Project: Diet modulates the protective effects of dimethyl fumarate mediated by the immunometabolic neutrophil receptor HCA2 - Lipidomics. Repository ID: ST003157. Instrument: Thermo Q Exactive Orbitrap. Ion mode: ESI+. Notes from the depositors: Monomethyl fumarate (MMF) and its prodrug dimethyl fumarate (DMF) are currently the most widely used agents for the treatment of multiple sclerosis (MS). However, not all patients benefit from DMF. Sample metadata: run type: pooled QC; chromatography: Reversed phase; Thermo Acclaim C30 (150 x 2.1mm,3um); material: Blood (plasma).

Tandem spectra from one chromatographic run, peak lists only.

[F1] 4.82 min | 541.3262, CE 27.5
67.9636 21
91.9472 44
91.9529 100
145.8162 28
146.9834 27
366.8377 30

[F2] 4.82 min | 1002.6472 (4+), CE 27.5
307.2663 27
309.2786 100
310.2840 35
346.8563 18
558.4739 18
783.5734 20
1577.4464 25
2208.2324 28
3130.4951 32

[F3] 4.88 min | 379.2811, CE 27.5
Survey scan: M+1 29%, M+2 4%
55.4298 18
91.9498 23
92.5898 18
95.2330 17
112.2785 17
148.5580 19
203.2707 16
272.6285 20
280.6929 19
379.2816 100

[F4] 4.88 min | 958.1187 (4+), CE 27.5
309.2793 100
310.2843 23
399.4823 15
411.5694 15
508.2760 16
558.4576 17
669.4641 15
1282.6711 18

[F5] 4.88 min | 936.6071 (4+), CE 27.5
288.0164 12
303.8975 11
309.2800 100
409.3053 14
682.4348 15
1489.6504 18
2220.1033 20
2934.5989 20

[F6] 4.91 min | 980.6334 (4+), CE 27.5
309.2796 100
310.2815 20
414.3324 16
423.5503 16
508.2496 16
1192.3099 18
1417.7944 17
1731.2081 21
3182.1079 24
3580.9275 25

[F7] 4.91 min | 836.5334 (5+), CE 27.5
309.2795 100
310.2817 26
365.1067 16
524.5192 22
546.6091 18
836.5436 29
1092.9681 27
2079.8374 24
2270.6150 24
3592.6599 26

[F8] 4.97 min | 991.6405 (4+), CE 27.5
309.2802 100
310.2834 27
519.5676 16
565.5046 18
689.4405 18
830.3004 18
857.5270 16
2459.8491 19
3239.6218 22
3619.7827 21

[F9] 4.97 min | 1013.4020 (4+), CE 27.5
309.2786 100
508.2738 22
1095.2444 22
1555.6414 22
1847.4803 21
2227.1384 23
2255.5789 22
2985.0903 28
3616.7427 29
3658.9729 24

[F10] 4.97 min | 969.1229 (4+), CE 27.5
266.4379 9
307.2634 21
309.2792 100
310.2838 24
313.5172 9
318.6779 10
1335.7083 14
2018.6681 16

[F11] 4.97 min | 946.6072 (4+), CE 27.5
309.2796 100
508.2582 20
531.9081 29
535.0956 15
576.9869 17
646.7139 16
656.3260 17
858.6241 17
981.2792 19
2285.3560 21

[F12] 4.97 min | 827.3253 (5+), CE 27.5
283.2624 13
309.2794 100
310.2832 16
314.6113 13
323.2600 12
556.7032 15
628.4105 13
694.0641 15
760.6492 13
1594.1646 17

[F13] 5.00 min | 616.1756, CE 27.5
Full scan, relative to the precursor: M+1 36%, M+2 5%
60.0406 18
89.0600 27
91.9499 46
91.9554 39
473.7508 23
557.1622 69
590.9948 21
616.1837 100

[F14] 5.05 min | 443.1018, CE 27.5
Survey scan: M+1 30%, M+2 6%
91.9496 15
111.0963 4
116.8609 4
175.0214 5
267.8354 4
424.9305 5
443.1041 100

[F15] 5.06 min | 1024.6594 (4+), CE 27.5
309.2795 100
310.2838 28
362.0743 12
369.3574 15
508.3943 19
661.6503 17
3390.3564 24
3982.8496 25

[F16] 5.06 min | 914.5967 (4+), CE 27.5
307.2656 13
309.2798 100
310.2837 22
312.6135 7
675.8386 10
1250.5481 12
1747.4806 13
2351.6580 12
2618.7515 13

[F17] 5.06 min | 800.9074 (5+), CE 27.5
309.2800 100
310.2847 13
508.2933 16
606.5641 12
646.4033 11
674.5743 12
689.1223 16
1346.1321 14

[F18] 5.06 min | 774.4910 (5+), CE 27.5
283.2626 23
309.2784 100
310.2826 19
358.4997 20
383.8733 18
435.7269 18
738.6614 25
834.9274 23
1162.2032 24
1788.9406 27

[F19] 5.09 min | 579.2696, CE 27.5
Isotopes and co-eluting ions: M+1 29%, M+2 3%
91.9512 21
104.1075 17
142.9389 36
164.9210 100
177.8795 6
184.0745 24
185.0772 8
267.1152 6
268.9248 6
334.1495 6

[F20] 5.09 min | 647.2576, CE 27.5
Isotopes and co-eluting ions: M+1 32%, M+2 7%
91.9490 10
142.9390 32
164.9210 100
184.0737 8
232.9089 45

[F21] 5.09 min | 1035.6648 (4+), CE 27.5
309.2792 100
310.2827 17
360.3566 17
416.6942 17
508.2088 21
1148.0245 18
1704.3020 20
1918.4620 21
3171.2988 26

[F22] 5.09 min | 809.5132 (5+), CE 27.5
309.2804 100
310.2859 18
348.0515 14
642.1545 16
694.2185 16
703.1003 21
811.7058 22

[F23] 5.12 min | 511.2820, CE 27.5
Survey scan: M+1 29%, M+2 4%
61.9521 10
72.9715 9
73.0499 10
91.9522 30
133.1671 10
142.9391 100
222.7848 10
352.0935 14
403.3954 12

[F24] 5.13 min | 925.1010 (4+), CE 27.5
259.9606 12
302.6092 12
309.2791 100
310.2839 19
360.7443 15
527.6273 15
1346.1469 21
3263.0300 22

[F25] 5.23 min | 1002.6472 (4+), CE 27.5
283.1777 6
307.2655 5
309.2793 100
310.2847 15
402.3058 6
508.2588 7
689.2739 9
1106.6506 6
1466.7408 9
2315.5078 7

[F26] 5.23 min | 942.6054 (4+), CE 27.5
307.2634 6
309.2798 37
310.2832 6
540.7338 6
614.6652 5
761.8630 5
942.6102 100
1336.6410 6
3113.8242 7

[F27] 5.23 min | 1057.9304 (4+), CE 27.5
309.2794 100
508.3544 24
654.5284 22
707.3649 21
933.9891 23
1079.4822 25
1161.5072 23
1287.2874 26
1719.0623 27
2946.2048 29

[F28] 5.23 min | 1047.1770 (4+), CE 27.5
309.2804 100
310.2834 20
475.2784 10
486.6442 10
998.9178 13
2706.9954 18
2784.6521 15

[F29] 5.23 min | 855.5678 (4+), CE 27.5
241.0891 6
283.1782 8
294.1651 6
307.2637 8
309.2801 100
310.2833 24
335.5336 7
369.6075 6
394.8044 6

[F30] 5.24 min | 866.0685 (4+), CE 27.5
283.2653 11
291.1480 8
299.6461 8
309.2792 100
310.2831 19
508.3044 12
1140.5818 14

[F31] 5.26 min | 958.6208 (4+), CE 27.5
283.1752 6
307.2618 8
309.2795 100
310.2838 22
327.2018 11
415.2596 6
712.5146 6
778.1967 6
830.9142 7
1019.8835 8

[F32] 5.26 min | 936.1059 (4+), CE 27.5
309.2794 88
415.1763 88
416.1807 60
471.2393 65
472.2422 58
527.3022 87
528.3047 100
582.2462 62
676.3614 50
732.4203 55

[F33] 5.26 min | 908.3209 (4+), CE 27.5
283.2627 16
309.2801 100
310.2831 9
601.8060 12
667.0304 13
866.7285 11
1583.5118 16

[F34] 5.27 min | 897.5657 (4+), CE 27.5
249.2808 9
268.4431 12
307.2638 15
309.2794 100
310.2832 19
606.8920 14
760.7262 18
1677.6432 16
2052.2900 17
3399.3269 18

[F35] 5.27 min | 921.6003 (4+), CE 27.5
307.2645 11
309.2791 100
310.2823 26
482.3353 11
508.1457 13
616.0747 11
647.0731 11
977.0792 13
1222.9950 13
1243.7805 12

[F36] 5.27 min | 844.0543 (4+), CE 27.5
307.2643 16
308.2673 10
309.2788 100
310.2820 17
1001.7825 14

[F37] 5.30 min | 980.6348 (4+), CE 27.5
283.1758 6
293.9429 5
309.2796 100
310.2830 17
912.9979 8
2011.8934 8
2092.4929 8
2401.3416 8
2708.4436 8

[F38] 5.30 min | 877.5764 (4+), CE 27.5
253.2179 5
309.2794 100
310.2833 23
346.7944 5
371.2270 6
389.5945 6
456.6117 6
667.4153 6
1540.9951 7
2683.5132 8

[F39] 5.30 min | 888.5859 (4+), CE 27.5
267.5170 6
275.8658 6
307.2638 6
309.2796 100
310.2837 21
479.8024 6
484.5605 6
507.8915 8
689.0441 7
974.1547 7

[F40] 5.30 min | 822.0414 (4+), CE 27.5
283.2642 12
307.2627 14
309.2793 100
310.2836 12
463.7650 10
473.7599 11
502.9141 11
681.3531 12
1172.2917 12
2560.1582 16

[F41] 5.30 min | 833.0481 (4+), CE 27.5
259.3222 6
283.2624 8
307.2657 9
309.2796 100
310.2837 24
459.3823 6
612.0245 9
636.7429 9
680.8332 9
774.8558 9

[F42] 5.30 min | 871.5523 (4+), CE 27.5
283.2642 13
309.2794 100
310.2838 13
476.3762 10
858.3705 10
1014.6779 11
2036.0732 11
2167.8481 12
3216.7590 12
3430.3093 10

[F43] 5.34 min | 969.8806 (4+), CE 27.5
307.2637 5
308.3066 4
309.2799 100
310.2834 22
327.2026 6
371.2319 4
508.4010 8
805.4583 5
828.9951 6
1576.8569 7

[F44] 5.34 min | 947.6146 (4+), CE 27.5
282.0669 6
283.1768 7
305.1066 5
307.2647 7
309.2794 100
310.2822 13
624.1091 6
1361.3201 7
1715.6772 9
2040.9650 7

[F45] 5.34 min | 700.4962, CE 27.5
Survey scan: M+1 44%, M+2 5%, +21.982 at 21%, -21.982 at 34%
91.9525 16
130.9773 8
247.9204 9
341.3045 33
700.5005 100

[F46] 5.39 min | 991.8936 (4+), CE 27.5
309.2794 100
310.2837 22
416.3048 4
439.8741 5
468.3784 4
483.7736 4
1548.7048 6

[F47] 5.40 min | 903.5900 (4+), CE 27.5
283.2647 11
309.2800 100
310.2835 15
335.2932 11
338.2548 8
732.0895 11
1090.8180 12

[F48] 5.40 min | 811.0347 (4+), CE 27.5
223.4766 6
307.2649 14
309.2801 100
310.2830 15
343.5553 8
457.5301 7
2546.0764 10
2945.7568 11

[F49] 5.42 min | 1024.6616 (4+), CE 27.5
309.2800 100
310.2834 19
522.8909 9
651.4811 11

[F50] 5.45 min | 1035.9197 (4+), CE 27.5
303.0850 9
309.2791 100
310.2836 12
371.5994 8
517.7440 8
600.7130 9
1163.9600 10
1342.1847 11
1719.3424 14
3740.1843 13

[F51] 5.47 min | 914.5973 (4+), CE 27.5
307.2631 9
309.2795 100
310.2833 20
508.3187 7
512.2304 7
630.0356 7
1206.2280 8
1593.4446 10
2046.4331 9
2117.8340 8

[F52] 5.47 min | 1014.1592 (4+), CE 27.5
309.2797 100
310.2831 17
583.5734 6
631.0342 7
697.2557 8
785.6631 7
1415.0725 8
1841.5576 10

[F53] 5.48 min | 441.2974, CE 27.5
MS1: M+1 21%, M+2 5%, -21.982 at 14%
54.0285 10
91.9505 67
315.1594 20
417.0095 13
441.2957 100

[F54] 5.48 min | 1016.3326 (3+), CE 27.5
307.2646 20
309.2806 100
310.2833 17
677.0622 23
705.8289 18
744.4487 22

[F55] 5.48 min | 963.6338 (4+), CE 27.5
283.2647 40
286.6321 12
309.2794 100
310.2812 19
387.2345 12
426.2003 15
508.2622 26
709.1026 19
915.9930 22
1574.2874 20

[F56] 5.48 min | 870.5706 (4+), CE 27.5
283.2638 14
309.2792 100
310.2841 20
327.1997 12
342.0769 11
1783.2902 13
1814.1512 13
2406.3284 15
2456.1458 13
3002.3665 14

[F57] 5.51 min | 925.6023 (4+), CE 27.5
283.1766 8
309.2792 100
310.2824 19
311.2865 5
337.2758 11
2368.5000 8

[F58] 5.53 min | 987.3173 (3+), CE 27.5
307.2632 11
309.2791 100
310.2828 17
378.0027 12
393.5169 10
415.2525 11
444.1760 10
455.4948 10
508.3675 16
611.9602 10

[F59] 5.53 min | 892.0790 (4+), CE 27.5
309.2797 100
310.2827 24
515.0179 13
525.5024 12
729.1617 11
999.7892 13
1410.0302 13
1680.5941 14
2611.9189 15
3210.6768 15

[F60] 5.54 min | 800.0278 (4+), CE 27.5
224.4902 6
265.4448 7
307.2646 11
309.2794 100
310.2834 8
355.0929 6
420.5312 7
1224.4177 8
1592.0870 10
2330.1960 11
